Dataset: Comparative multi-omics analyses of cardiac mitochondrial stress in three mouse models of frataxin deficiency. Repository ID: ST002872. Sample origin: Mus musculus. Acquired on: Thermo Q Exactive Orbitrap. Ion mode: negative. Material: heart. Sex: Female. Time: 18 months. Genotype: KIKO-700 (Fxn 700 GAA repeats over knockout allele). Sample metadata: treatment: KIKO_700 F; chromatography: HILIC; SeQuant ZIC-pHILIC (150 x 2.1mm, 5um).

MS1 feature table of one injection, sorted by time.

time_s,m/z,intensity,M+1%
551,365.031,6.9e4,19
551,209.969,6.8e4,-
551,456.995,4.5e4,-
551,194.955,4.5e4,-
551,274.962,4.3e4,-
551,157.062,3.6e4,-
551,206.994,3.5e4,-
551,523.020,2.3e4,-
551,343.037,2.0e4,-
551,334.970,1.6e4,-
551,204.026,1.3e4,-
552,192.958,1.4e5,-
552,168.078,6.7e4,-
552,182.950,3.4e4,-
552,282.980,2.5e4,-
552,258.984,2.4e4,-
552,356.964,2.1e4,-
552,124.986,2.0e4,-
552,162.056,1.6e4,-
552,163.999,1.4e4,-
552,276.958,1.3e4,-
553,72.993,1.4e5,-
553,317.018,4.1e4,-
553,149.010,2.5e4,-
553,177.032,2.3e4,-
553,124.015,1.6e4,-
554,167.035,5.4e4,-
554,178.978,2.9e4,-
554,109.007,2.2e4,-
554,145.041,1.6e4,-
556,144.045,1.5e4,-
556,188.035,1.5e4,-
556,108.996,1.4e4,-
556,125.900,1.3e4,-
557,158.040,5.5e4,-
557,145.062,4.0e4,-
557,220.032,2.5e4,-
557,193.013,2.5e4,-
557,128.040,1.8e4,-
557,127.999,1.4e4,-
558,173.093,1.0e5,-
558,171.066,6.7e4,-
558,137.010,1.9e4,-
558,116.043,1.9e4,-
559,149.045,1.0e5,-
559,315.026,2.4e4,-
559,141.023,2.0e4,-
561,114.031,5.8e4,-
561,149.988,4.1e4,-
561,397.029,2.9e4,-
561,159.041,1.9e4,-
561,158.034,1.9e4,-
561,299.048,1.5e4,-
561,140.010,1.5e4,-
561,292.031,1.3e4,-
562,239.040,8.3e4,-
562,192.088,6.8e4,-
562,305.023,3.8e4,-
562,417.571,3.7e4,43
562,321.043,3.3e4,-
562,190.072,3.2e4,-
562,97.004,2.6e4,-
562,150.042,2.4e4,-
562,447.034,2.0e4,-
562,381.051,1.6e4,-
563,214.995,3.9e4,-
565,316.116,2.2e4,-
565,149.946,1.4e4,-
565,173.118,1.2e4,-
566,223.020,9.4e4,-
566,173.057,2.3e4,-
566,241.093,2.3e4,-
566,419.064,2.0e4,-
566,169.025,1.7e4,-
566,420.144,1.7e4,-
566,208.061,1.6e4,-
566,284.267,1.5e4,-
566,236.992,1.5e4,-
566,128.018,1.4e4,-
567,244.067,1.0e5,-
567,242.014,2.6e4,-
567,172.958,2.4e4,-
567,127.076,1.5e4,-
567,115.023,1.4e4,-
567,245.043,1.3e4,-
569,116.928,7.0e4,-
569,89.003,4.4e4,-
569,219.977,3.6e4,-
569,168.033,2.4e4,-
569,160.040,1.6e4,-
569,175.025,1.3e4,-
570,383.114,5.2e4,-
570,204.000,1.9e4,-
570,139.023,1.5e4,-
570,107.025,1.5e4,-
570,196.028,1.4e4,-
570,266.089,1.3e4,-
571,150.001,4.6e4,-
571,155.035,3.3e4,-
571,246.981,2.6e4,-
571,175.072,2.3e4,-
571,89.033,1.7e4,-
571,190.051,1.5e4,-
571,272.062,1.4e4,-
572,204.088,1.5e4,-
572,175.051,1.4e4,-
572,119.025,1.4e4,-
574,152.996,1.3e5,-
574,301.980,1.9e4,-
574,263.033,1.8e4,-
574,387.026,1.7e4,-
574,352.104,1.3e4,-
575,246.041,2.4e4,-
575,168.041,1.5e4,-
575,137.967,1.4e4,-
575,144.981,1.3e4,-
576,164.039,1.1e5,-
576,181.009,2.7e4,-
576,178.973,1.9e4,-
576,128.040,1.9e4,-
576,263.012,1.7e4,-
578,99.006,1.0e5,-
578,806.130,3.8e4,33
578,391.571,3.6e4,-
578,136.891,2.7e4,-
578,111.028,1.7e4,-
578,118.030,1.5e4,-
579,235.953,3.6e4,-
579,194.906,3.4e4,-
579,208.934,2.7e4,-
579,146.082,2.1e4,-
580,134.895,8.3e4,-
580,138.031,4.7e4,-
580,196.074,4.4e4,-
580,177.048,1.9e4,-
580,125.044,1.7e4,-
580,140.072,1.6e4,-
580,177.034,1.5e4,-
580,156.001,1.5e4,-
580,192.991,1.5e4,-
580,191.010,1.4e4,-
580,188.056,1.3e4,-
582,302.073,3.4e4,-
582,138.002,1.3e4,-
582,191.046,1.3e4,-
583,102.028,2.9e4,-
583,275.054,2.7e4,-
584,294.069,5.5e4,-
584,370.054,3.4e4,-
584,191.035,1.7e4,-
584,165.055,1.6e4,-
584,167.021,1.5e4,-
585,348.087,1.6e5,13
585,188.021,1.5e5,-
585,274.177,8.1e4,-
585,190.018,4.4e4,-
585,163.061,3.5e4,-
585,291.027,3.0e4,-
585,109.008,2.1e4,-
585,163.051,1.8e4,-
585,228.030,1.7e4,-
585,270.065,1.6e4,-
585,119.031,1.4e4,-
585,132.038,1.3e4,-
587,239.077,9.9e4,-
587,436.165,5.7e4,-
587,152.044,5.0e4,-
587,192.051,2.7e4,-
587,540.216,2.5e4,-
587,319.091,2.3e4,-
587,285.076,1.6e4,-
587,197.045,1.4e4,-
587,277.144,1.4e4,-
588,187.097,1.0e5,-
588,211.039,8.8e4,-
588,310.115,4.4e4,-
588,299.087,2.7e4,-
588,176.046,2.5e4,-
588,157.025,2.0e4,-
588,166.025,1.5e4,-
588,205.025,1.3e4,-
589,149.045,1.3e5,-
589,239.115,1.1e5,-
589,88.037,8.2e4,-
589,430.147,6.5e4,-
589,292.072,6.3e4,-
589,414.170,4.5e4,-
589,545.253,4.2e4,-
589,88.035,3.0e4,-
589,341.150,2.8e4,-
589,203.104,2.7e4,-
589,211.083,2.6e4,-
589,302.101,2.5e4,-
589,692.286,2.5e4,-
589,245.043,2.4e4,-
589,518.234,2.0e4,-
589,111.045,1.7e4,-
589,807.389,1.6e4,-
590,121.041,2.3e4,-
590,234.062,1.8e4,-
590,366.108,1.7e4,-
590,113.989,1.4e4,-
592,272.074,5.1e4,-
592,161.024,2.6e4,-
592,780.371,2.3e4,-
592,128.030,1.9e4,-
592,125.044,1.6e4,-
593,162.041,3.4e4,-
593,238.050,2.6e4,-
593,114.030,1.8e4,-
593,130.094,1.4e4,-
594,206.030,1.1e5,-
594,649.303,5.8e4,-
594,141.980,3.6e4,-
594,169.062,3.3e4,-
594,141.056,3.1e4,-
594,89.031,2.3e4,-
594,136.015,2.1e4,-
594,263.136,2.1e4,-
594,304.078,2.0e4,-
594,119.039,1.9e4,-
594,429.050,1.6e4,-
594,195.041,1.5e4,-
595,288.051,1.2e5,-
595,130.101,1.1e5,-
595,130.055,1.0e5,-
595,189.088,6.9e4,-
595,300.039,6.3e4,-
595,190.072,6.0e4,-
595,112.045,2.0e4,-
595,254.034,1.9e4,-
595,129.702,1.8e4,-
595,118.030,1.7e4,-
595,561.217,1.6e4,-
596,137.986,1.5e5,-
596,228.064,1.4e5,-
596,916.477,9.5e4,41
596,97.028,4.8e4,-
596,220.093,3.2e4,-
596,343.122,3.2e4,-
596,180.041,3.1e4,-
596,189.040,2.8e4,-
596,161.056,2.7e4,-
596,88.046,2.5e4,-
596,410.563,2.4e4,-
596,787.412,1.9e4,-
596,212.053,1.8e4,-
596,166.993,1.6e4,-
598,297.108,1.4e5,-
598,140.986,7.3e4,-
598,299.105,3.8e4,-
598,559.247,3.2e4,-
598,169.087,2.9e4,-
598,691.318,2.0e4,-
599,103.004,8.4e4,-
599,359.099,5.4e4,-
599,149.061,4.7e4,-
599,262.128,4.5e4,-
599,175.024,3.9e4,-
599,143.046,3.3e4,-
599,228.039,2.5e4,-
599,378.104,2.4e4,-
600,130.069,1.3e5,-
600,89.037,1.2e5,-
600,130.102,1.1e5,-
600,145.062,1.0e5,-
600,130.072,4.9e4,-
600,96.020,4.4e4,-
600,112.058,3.9e4,-
600,311.129,3.2e4,-
600,290.088,2.7e4,-
600,200.023,2.1e4,-
600,158.057,1.9e4,-
601,112.047,1.1e5,-
601,786.411,9.1e4,-
601,132.030,8.2e4,-
601,283.068,6.8e4,-
601,256.236,2.5e4,-
601,807.390,2.5e4,-
601,213.068,2.2e4,-
601,191.035,1.6e4,-
602,169.007,7.2e4,-
602,112.046,5.4e4,-
602,676.321,4.9e4,-
602,292.067,4.6e4,-
602,118.041,3.1e4,-
602,166.062,2.7e4,-
602,285.131,2.2e4,-
604,88.019,9.6e4,-
604,359.150,8.9e4,-
604,154.055,8.1e4,-
604,174.040,6.4e4,-
604,118.046,6.2e4,-
604,119.048,4.3e4,-
604,88.030,2.5e4,-
604,268.104,2.4e4,-
604,277.104,2.4e4,-
604,129.092,2.2e4,-
605,88.062,9.5e4,-
605,98.007,6.8e4,-
605,249.120,6.5e4,-
605,690.316,5.5e4,-
605,89.046,5.3e4,-
605,115.015,4.1e4,-
605,134.025,3.6e4,-
605,306.100,3.3e4,-
605,159.041,3.1e4,-
605,241.092,3.1e4,-
605,490.220,2.5e4,-
605,227.201,2.3e4,-
605,177.048,2.0e4,-
605,114.002,1.9e4,-
606,72.009,1.4e5,-
606,159.066,8.3e4,-
606,209.066,8.0e4,-
606,108.020,4.6e4,-
606,202.083,3.4e4,-
606,110.072,3.2e4,-
606,328.078,2.7e4,-
606,148.040,2.4e4,-
606,111.039,1.8e4,-
607,309.131,1.5e5,-
607,155.059,1.4e5,-
607,367.105,1.2e5,-
607,130.023,8.1e4,-
607,310.078,6.6e4,-
607,119.048,3.6e4,-
607,366.108,3.0e4,-
607,416.201,2.8e4,-
607,291.167,2.6e4,-
607,309.094,2.4e4,-
607,144.038,2.3e4,-
607,128.040,2.2e4,-
607,181.062,2.1e4,-
607,218.103,2.0e4,-
607,97.004,1.9e4,-
609,260.114,1.4e5,-
609,178.072,1.0e5,-
609,89.027,7.8e4,-
609,118.047,4.7e4,-
609,154.026,4.7e4,-
609,148.033,3.5e4,-
609,176.056,3.4e4,-
609,180.059,3.2e4,-
609,381.132,2.8e4,-
609,208.061,1.8e4,-
609,163.051,1.5e4,-
609,191.010,1.5e4,-
610,167.013,7.0e4,-
610,271.102,6.2e4,-
610,436.164,5.3e4,-
610,215.039,5.1e4,-
610,112.084,4.7e4,-
610,246.029,4.2e4,-
610,139.051,3.7e4,-
610,239.140,3.7e4,-
610,173.082,3.6e4,-
610,124.051,3.5e4,-
610,154.018,3.4e4,-
610,206.067,3.3e4,-
610,136.051,3.0e4,-
610,160.025,2.9e4,-
610,253.987,2.4e4,-
610,133.041,2.1e4,-
610,114.058,1.7e4,-
610,83.014,1.6e4,-
611,170.043,8.8e4,-
611,226.039,8.4e4,-
611,217.057,4.7e4,-
611,331.113,4.1e4,-
611,191.067,4.0e4,-
611,226.012,3.2e4,-
611,101.035,3.1e4,-
611,162.031,3.1e4,-
611,134.036,2.6e4,-
611,210.983,1.8e4,-
611,156.001,1.7e4,-
611,132.038,1.7e4,-
611,149.035,1.6e4,-
611,188.056,1.6e4,-
612,242.052,1.2e5,-
612,161.045,9.7e4,-
612,239.040,6.1e4,-
612,398.094,5.3e4,-
612,161.009,5.1e4,-
612,160.061,5.0e4,-
612,192.023,4.6e4,-
612,164.994,2.9e4,-
612,151.999,2.9e4,-
612,192.030,2.5e4,-
612,169.050,2.3e4,-
612,110.001,2.1e4,-
613,261.064,6.1e4,-
613,212.021,5.1e4,-
613,236.065,5.1e4,-
613,98.967,4.9e4,-
613,128.046,3.8e4,-
613,303.001,3.5e4,-
613,230.052,3.2e4,-
613,236.005,3.0e4,-
